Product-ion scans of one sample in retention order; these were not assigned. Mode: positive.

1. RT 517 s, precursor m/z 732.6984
[732.692 100]
[730.213 3]
[715.629 4]
[697.600 9]
[674.618 3]
[631.635 3]
[547.332 3]
[506.455 5]
[489.387 3]
[461.369 4]
[450.388 3]
[423.357 5]
[369.347 4]
[355.328 4]
[184.073 85]
[125.000 2]
[59.063 6]

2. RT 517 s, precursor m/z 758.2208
[758.212 100]
[617.552 1]
[503.110 11]
[429.087 7]
[429.058 1]
[415.039 6]
[369.113 1]
[355.095 1]
[355.070 4]
[341.021 7]
[326.967 2]
[281.052 14]
[221.088 2]
[207.037 2]
[184.072 17]
[147.065 2]
[125.002 1]

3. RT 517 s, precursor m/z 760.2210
[760.223 100]
[758.122 3]
[505.104 7]
[448.350 4]
[431.087 3]
[429.096 3]
[417.030 3]
[357.074 3]
[343.029 3]
[313.270 3]
[283.046 4]
[282.050 3]
[281.047 4]
[221.086 3]
[184.071 89]

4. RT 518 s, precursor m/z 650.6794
[632.632 100]
[614.622 8]
[366.373 3]
[302.305 4]
[284.295 14]
[266.284 6]

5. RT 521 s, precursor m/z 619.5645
[601.604 77]
[589.607 20]
[369.391 5]
[363.303 5]
[283.282 13]
[282.279 12]
[278.284 6]
[269.267 6]
[268.262 11]
[265.271 79]
[264.267 100]
[253.267 8]
[252.268 11]
[251.255 57]
[250.251 75]
[239.253 6]
[238.254 7]

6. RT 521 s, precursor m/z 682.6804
[665.578 21]
[665.458 100]
[664.576 3]
[647.584 27]
[637.630 5]
[619.615 5]
[609.392 23]
[608.391 3]
[553.334 16]
[552.327 3]
[497.269 8]
[496.269 7]
[423.361 2]
[411.348 2]
[383.333 6]
[382.331 3]
[382.312 4]
[381.300 2]
[340.296 3]
[59.063 7]

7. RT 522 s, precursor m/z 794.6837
[794.677 100]
[735.608 4]
[734.587 40]
[653.558 6]
[577.529 6]
[577.506 8]
[563.460 5]
[549.467 7]
[547.468 13]
[537.469 3]
[535.464 6]
[533.453 4]
[523.467 6]
[523.428 9]
[522.469 5]
[521.429 23]
[509.459 3]
[495.422 5]
[495.404 13]
[493.389 3]
[264.261 3]
[132.136 8]

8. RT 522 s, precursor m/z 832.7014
[832.701 100]
[815.694 2]
[815.667 3]
[797.660 25]
[691.652 2]
[649.527 1]
[589.484 3]
[575.504 15]
[573.485 6]
[563.465 6]
[561.452 16]
[559.441 1]
[549.486 7]
[547.472 14]
[545.444 3]
[543.440 1]
[537.451 1]
[535.436 6]
[533.420 5]
[521.450 2]
[519.443 2]
[184.072 3]

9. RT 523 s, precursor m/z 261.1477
[261.150 44]
[243.150 21]
[201.031 41]
[160.037 23]
[159.037 43]
[159.003 23]
[152.112 11]
[142.032 5]
[140.001 21]
[99.983 20]
[99.976 4]
[98.976 100]
[54.989 10]

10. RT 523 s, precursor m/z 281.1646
[281.164 28]
[207.089 20]
[206.089 6]
[205.081 4]
[151.028 100]
[150.026 87]
[149.022 59]
[123.033 3]
[122.031 3]
[121.030 5]

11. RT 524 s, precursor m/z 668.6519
[668.645 100]
[651.608 1]
[651.577 2]
[650.641 20]
[633.575 58]
[631.580 2]
[397.335 2]
[395.354 2]
[383.322 3]
[369.330 6]
[368.319 3]
[367.315 1]
[366.307 2]
[343.313 2]
[342.305 2]
[341.300 5]
[340.296 3]
[339.286 5]
[318.302 2]
[300.287 2]
[282.284 2]
[265.257 2]

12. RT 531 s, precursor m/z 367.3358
[367.335 100]
[322.309 5]
[199.147 3]
[161.130 2]
[159.117 3]
[147.113 2]
[145.102 3]
[133.101 2]
[131.085 2]
[105.069 2]
[95.086 2]
[89.116 27]
[88.113 76]
[81.073 2]

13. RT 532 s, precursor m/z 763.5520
[703.579 7]
[685.560 4]
[676.649 29]
[658.643 65]
[655.563 7]
[640.637 8]
[632.635 4]
[603.558 4]
[578.517 10]
[447.328 13]
[292.306 6]
[264.268 6]
[185.070 4]
[184.070 24]
[88.113 100]
[59.064 23]

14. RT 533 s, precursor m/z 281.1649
[281.163 20]
[207.090 17]
[206.088 7]
[205.086 3]
[151.028 100]
[150.026 76]
[149.023 52]
[123.033 3]
[122.031 4]
[121.028 3]

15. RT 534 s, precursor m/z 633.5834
[631.614 3]
[615.625 46]
[603.623 12]
[369.392 4]
[368.388 4]
[283.282 14]
[282.279 20]
[265.271 78]
[264.268 100]
[253.271 8]
[252.268 12]

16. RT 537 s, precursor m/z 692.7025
[675.614 8]
[675.579 8]
[675.490 3]
[674.666 25]
[657.584 76]
[634.653 13]
[577.511 46]
[414.272 100]
[413.265 77]
[393.334 9]
[391.330 10]
[391.307 5]
[383.330 4]
[369.334 32]
[368.362 5]
[341.301 14]
[302.143 23]
[301.143 22]
[299.280 9]
[292.293 4]
[289.260 4]
[59.063 19]

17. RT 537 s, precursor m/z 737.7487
[737.746 100]
[720.691 1]
[720.516 19]
[702.572 1]
[650.642 9]
[632.633 17]
[632.546 1]
[594.378 1]
[579.520 1]
[549.477 1]
[548.479 1]
[493.409 1]
[465.389 1]
[437.349 1]
[432.286 1]
[264.269 3]
[178.999 1]
[88.113 22]
[59.062 2]

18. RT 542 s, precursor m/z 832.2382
[832.235 100]
[815.674 2]
[772.603 3]
[601.514 2]
[577.122 2]
[575.504 1]
[575.487 1]
[573.487 2]
[563.461 1]
[561.470 1]
[549.476 1]
[547.470 2]
[503.110 4]
[429.088 4]
[415.034 2]
[355.070 21]
[341.018 2]
[281.051 8]
[266.998 1]
[221.084 4]
[207.033 1]
[184.072 3]

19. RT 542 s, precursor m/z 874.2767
[874.267 99]
[857.680 14]
[839.709 100]
[787.597 10]
[603.528 21]
[603.499 13]
[601.495 7]
[599.498 28]
[589.524 7]
[589.497 8]
[583.471 6]
[579.458 6]
[577.501 22]
[577.462 8]
[576.510 13]
[575.500 44]
[573.490 10]
[563.494 6]
[559.461 7]
[551.434 14]
[311.260 6]
[184.073 58]

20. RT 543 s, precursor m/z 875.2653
[875.265 100]
[840.708 51]
[839.740 8]
[839.706 29]
[788.596 8]
[604.507 7]
[603.533 10]
[603.508 11]
[601.508 7]
[600.505 16]
[599.504 20]
[589.525 8]
[587.504 8]
[577.503 9]
[576.523 9]
[576.499 17]
[575.499 30]
[574.492 7]
[573.484 6]
[558.463 7]
[184.073 56]
[59.062 16]

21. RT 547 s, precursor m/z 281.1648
[281.165 27]
[207.091 22]
[206.088 8]
[205.087 4]
[151.028 100]
[150.026 81]
[149.022 57]
[123.032 3]
[122.033 3]
[121.029 4]

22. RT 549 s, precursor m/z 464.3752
[464.380 100]
[382.403 12]
[207.044 2]
[149.026 9]
[88.120 6]
[74.098 60]

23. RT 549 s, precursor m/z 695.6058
[695.600 100]
[678.619 1]
[677.665 3]
[677.464 1]
[660.604 45]
[650.638 3]
[580.535 37]
[425.384 1]
[424.395 1]
[424.370 1]
[423.375 2]
[398.370 2]
[396.351 2]
[372.346 2]
[372.324 2]
[371.328 1]
[369.348 4]
[367.355 1]
[367.321 3]
[340.285 1]
[327.228 1]
[59.063 5]

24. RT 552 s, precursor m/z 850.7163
[833.702 17]
[815.711 33]
[703.548 4]
[605.508 9]
[603.532 28]
[591.523 6]
[589.518 11]
[579.478 38]
[578.510 5]
[577.514 44]
[575.501 100]
[563.495 20]
[561.485 11]
[559.465 6]
[553.445 12]
[551.443 35]
[550.490 4]
[549.483 27]
[547.470 4]
[535.475 4]
[533.454 7]
[339.290 6]

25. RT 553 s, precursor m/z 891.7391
[874.754 9]
[873.769 2]
[856.745 100]
[855.740 2]
[838.734 11]
[604.537 17]
[603.532 7]
[602.520 22]
[601.516 10]
[600.504 2]
[592.501 2]
[576.505 22]
[575.500 12]
[574.489 32]
[573.486 14]
[339.288 2]

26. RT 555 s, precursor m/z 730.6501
[713.645 5]
[713.618 10]
[713.521 4]
[712.693 100]
[695.619 4]
[695.434 4]
[694.693 6]
[694.667 3]
[640.630 17]
[631.533 3]
[502.489 6]
[395.363 4]
[383.332 65]
[369.369 3]
[369.354 8]
[367.332 20]
[364.362 7]
[360.352 5]
[346.347 22]
[264.262 5]
[236.240 4]
[184.073 17]

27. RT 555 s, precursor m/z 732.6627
[730.224 3]
[730.188 4]
[715.645 3]
[715.613 12]
[714.707 22]
[713.720 3]
[565.493 3]
[477.448 3]
[385.338 3]
[384.340 5]
[383.327 8]
[369.356 10]
[263.192 3]
[184.073 100]
[177.165 3]
[163.147 3]
[149.133 5]

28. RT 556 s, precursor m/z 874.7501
[874.747 100]
[857.729 13]
[856.731 1]
[839.711 16]
[604.537 2]
[603.530 16]
[602.525 1]
[601.511 6]
[591.516 2]
[589.525 1]
[589.490 3]
[587.498 2]
[577.508 10]
[575.487 31]
[574.486 1]
[573.487 2]
[565.482 1]
[563.502 3]
[551.466 2]
[549.485 2]
[339.287 1]
[184.072 3]

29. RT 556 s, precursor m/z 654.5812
[654.580 100]
[637.602 22]
[637.562 16]
[637.531 4]
[637.329 3]
[637.302 8]
[636.653 5]
[619.599 24]
[581.252 3]
[581.234 5]
[383.331 94]
[369.350 22]
[367.333 3]
[365.318 48]
[339.290 12]
[325.286 4]
[313.273 3]
[269.212 3]
[247.244 8]
[185.136 3]
[171.113 3]
[157.103 4]

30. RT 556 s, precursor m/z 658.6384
[658.644 16]
[640.627 100]
[360.350 16]

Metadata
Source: Homo sapiens
Run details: treatment: BSA-oleic acid; method: positive mode QTOF; time: 24 hours; strain: HuH-7_Lok; genotype: mock; dose: 200 uM; medium: delipidated serum DMEM; material: cells
Title: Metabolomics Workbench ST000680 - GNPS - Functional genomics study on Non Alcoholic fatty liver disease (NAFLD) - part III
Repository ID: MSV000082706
